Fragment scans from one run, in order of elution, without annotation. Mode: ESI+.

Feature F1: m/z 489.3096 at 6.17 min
s [> 20 %] at m/z 377.180 321.115 265.049 378.183.
m [5–20 %] at m/z 433.245 322.119 266.053.
w [≤ 5 %] at m/z 434.248 189.013 379.186.

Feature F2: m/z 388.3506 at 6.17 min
s [> 20 %] at m/z 105.041 388.350 122.070.
m [5–20 %] at m/z 106.045 284.283.

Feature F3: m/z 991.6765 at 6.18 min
s [> 20 %] at m/z 991.676.
w [≤ 5 %] at m/z 602.380 210.132 224.149 489.295 248.110 603.381 362.184 412.278 988.691 225.149 989.681 888.595 751.485 878.587 616.390 211.136.

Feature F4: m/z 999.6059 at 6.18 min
s [> 20 %] at m/z 511.293 224.148 210.132 512.294.
m [5–20 %] at m/z 996.657 995.697 632.385 602.375 225.149 312.167 997.672 513.298 156.117 211.132 580.385.
w [≤ 5 %] at m/z 259.155 618.378 633.392.

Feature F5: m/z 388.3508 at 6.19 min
s [> 20 %] at m/z 105.041 388.350 122.070.
m [5–20 %] at m/z 106.045 284.282.
w [≤ 5 %] at m/z 103.026.

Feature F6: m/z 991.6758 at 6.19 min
s [> 20 %] at m/z 991.676.
w [≤ 5 %] at m/z 602.376 210.132 224.149 362.186 489.291 248.111 603.380 412.275 988.688 989.672 225.152 632.389.

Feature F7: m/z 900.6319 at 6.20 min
s [> 20 %] at m/z 900.634 898.617 224.148 210.131.
m [5–20 %] at m/z 602.377 603.383 248.111 489.293 225.151 156.116.
w [≤ 5 %] at m/z 366.184 479.267 419.246 362.184 897.615 211.137 142.099 262.127.

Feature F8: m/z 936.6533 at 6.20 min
s [> 20 %] at m/z 936.652 210.132 224.149.
m [5–20 %] at m/z 934.617 357.254 602.380 225.151 156.117.
w [≤ 5 %] at m/z 142.098 933.668 211.137 616.394 932.661 618.376 489.292 603.381 248.112 358.257.

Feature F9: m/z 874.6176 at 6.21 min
s [> 20 %] at m/z 872.601 224.148 874.618 872.671 210.130.
m [5–20 %] at m/z 326.185 871.592 602.377 225.152 362.186 603.381 772.512 618.378 489.288 870.583.
w [≤ 5 %] at m/z 800.539 248.113 172.076.

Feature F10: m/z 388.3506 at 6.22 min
s [> 20 %] at m/z 105.041 388.350 122.070.
m [5–20 %] at m/z 106.045.
w [≤ 5 %] at m/z 284.283.

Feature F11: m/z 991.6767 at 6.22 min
s [> 20 %] at m/z 991.676.
m [5–20 %] at m/z 602.377.
w [≤ 5 %] at m/z 210.131 224.147 489.289 248.111 603.382 362.185 412.275 989.688 988.677 211.136 490.295 225.152.

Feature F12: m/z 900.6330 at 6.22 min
s [> 20 %] at m/z 900.632 898.617.
m [5–20 %] at m/z 224.148 602.379 210.131 479.269.
w [≤ 5 %] at m/z 603.383 489.291 248.111 419.245 225.151 362.185 366.183 897.612 211.135 620.393 616.392 142.100.

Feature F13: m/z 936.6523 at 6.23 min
s [> 20 %] at m/z 936.652 210.131 224.148.
m [5–20 %] at m/z 357.253 934.619 142.099 933.661 602.375 156.116 225.152.
w [≤ 5 %] at m/z 616.392 932.665 489.291 211.135 618.376 632.388 603.375 242.160.

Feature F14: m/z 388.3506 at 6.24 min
s [> 20 %] at m/z 105.041 388.350 122.070.
m [5–20 %] at m/z 106.045 284.283.
w [≤ 5 %] at m/z 103.025.

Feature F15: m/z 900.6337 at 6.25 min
s [> 20 %] at m/z 900.633 898.617.
m [5–20 %] at m/z 602.377 224.148 210.132.
w [≤ 5 %] at m/z 603.380 479.271 248.112 489.289 362.187 366.182 897.607 225.152 211.135 616.391 239.074 618.376 620.388.

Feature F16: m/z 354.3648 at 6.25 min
s [> 20 %] at m/z 354.365 284.283.
m [5–20 %] at m/z 285.286.
w [≤ 5 %] at m/z 158.132 102.062 88.044 172.149.

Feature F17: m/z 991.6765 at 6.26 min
s [> 20 %] at m/z 991.676 210.131.
m [5–20 %] at m/z 224.150 988.680 989.676.
w [≤ 5 %] at m/z 211.134 602.381 489.291 888.593 156.116 616.395 225.152 362.190 632.383 248.108 401.278 412.277 326.188.

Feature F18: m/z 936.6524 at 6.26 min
s [> 20 %] at m/z 936.651 210.131 224.148.
m [5–20 %] at m/z 934.617 156.115 933.659 932.660 142.098 211.134 225.153 357.252 616.393 618.373 489.288 602.381.
w [≤ 5 %] at m/z 632.385 385.262 634.387.

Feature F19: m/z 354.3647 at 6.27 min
s [> 20 %] at m/z 354.365 284.283.
m [5–20 %] at m/z 285.286.
w [≤ 5 %] at m/z 88.045 102.062 158.132.

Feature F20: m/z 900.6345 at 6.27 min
s [> 20 %] at m/z 900.634.
m [5–20 %] at m/z 898.616 602.377 224.148 210.132.
w [≤ 5 %] at m/z 603.379 248.110 489.293 479.269 362.186 897.606 366.181 225.152 211.135 618.374 490.293 616.389 604.381.

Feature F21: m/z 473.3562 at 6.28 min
s [> 20 %] at m/z 193.101 235.078 191.085.
m [5–20 %] at m/z 194.105 237.092 471.381.
w [≤ 5 %] at m/z 470.437 471.340 109.075.

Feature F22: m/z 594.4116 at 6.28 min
s [> 20 %] at m/z 210.132.
m [5–20 %] at m/z 224.148 211.134 591.357 326.187.
w [≤ 5 %] at m/z 100.083 171.080 142.098 592.362 156.117 199.078.

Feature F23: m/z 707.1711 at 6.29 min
s [> 20 %] at m/z 707.171 354.365.
m [5–20 %] at m/z 357.059 355.061 355.368 299.053 356.062 361.019 223.047.
w [≤ 5 %] at m/z 300.053 431.081 210.132 224.048 358.061 284.999 704.631 360.020 359.022.

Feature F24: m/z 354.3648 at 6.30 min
s [> 20 %] at m/z 354.365 284.283.
m [5–20 %] at m/z 285.286.
w [≤ 5 %] at m/z 102.062 88.045 158.132.

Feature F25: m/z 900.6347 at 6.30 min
s [> 20 %] at m/z 900.634.
m [5–20 %] at m/z 602.377 210.132 898.618 224.148.
w [≤ 5 %] at m/z 603.382 479.269 248.111 489.293 362.186 366.181 897.603 211.135 569.390 156.115 225.151 604.383 568.384.

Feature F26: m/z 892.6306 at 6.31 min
s [> 20 %] at m/z 210.132 892.628.
m [5–20 %] at m/z 312.170 224.148 211.135 889.635 888.632 890.634 568.385 592.420.
w [≤ 5 %] at m/z 602.378 385.262 313.175 156.116.

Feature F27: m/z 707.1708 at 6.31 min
s [> 20 %] at m/z 354.365 707.170 355.368.
m [5–20 %] at m/z 355.060 357.059.
w [≤ 5 %] at m/z 356.062 223.047 361.019 299.050.

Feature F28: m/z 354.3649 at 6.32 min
s [> 20 %] at m/z 354.365 284.283.
m [5–20 %] at m/z 285.286.
w [≤ 5 %] at m/z 88.045 102.062 158.132.

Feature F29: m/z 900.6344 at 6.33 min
s [> 20 %] at m/z 900.634.
m [5–20 %] at m/z 602.377 210.131 224.149.
w [≤ 5 %] at m/z 603.381 248.111 479.270 898.618 489.290 366.182 362.185 898.688 897.604 618.370 156.116 480.271 604.383 142.098.

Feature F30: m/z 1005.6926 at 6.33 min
s [> 20 %] at m/z 1005.692.
w [≤ 5 %] at m/z 224.148 210.132 616.393 262.128 489.290 376.204 412.276 617.397 211.135 878.592 1003.690 1002.693 490.292 1001.673 225.151 632.381 474.297.

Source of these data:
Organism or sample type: Moorena bouillonii
Instrument: impact HD
Sample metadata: material: cyanobacterial biomass; extract: dichloromethane-methanol (2:1); latitude and longitude as deposited: 16.85 N, 112.35 E; setting: Paracel Islands; shrimp association: shrimp
Study: Moorena bouillonii extracts
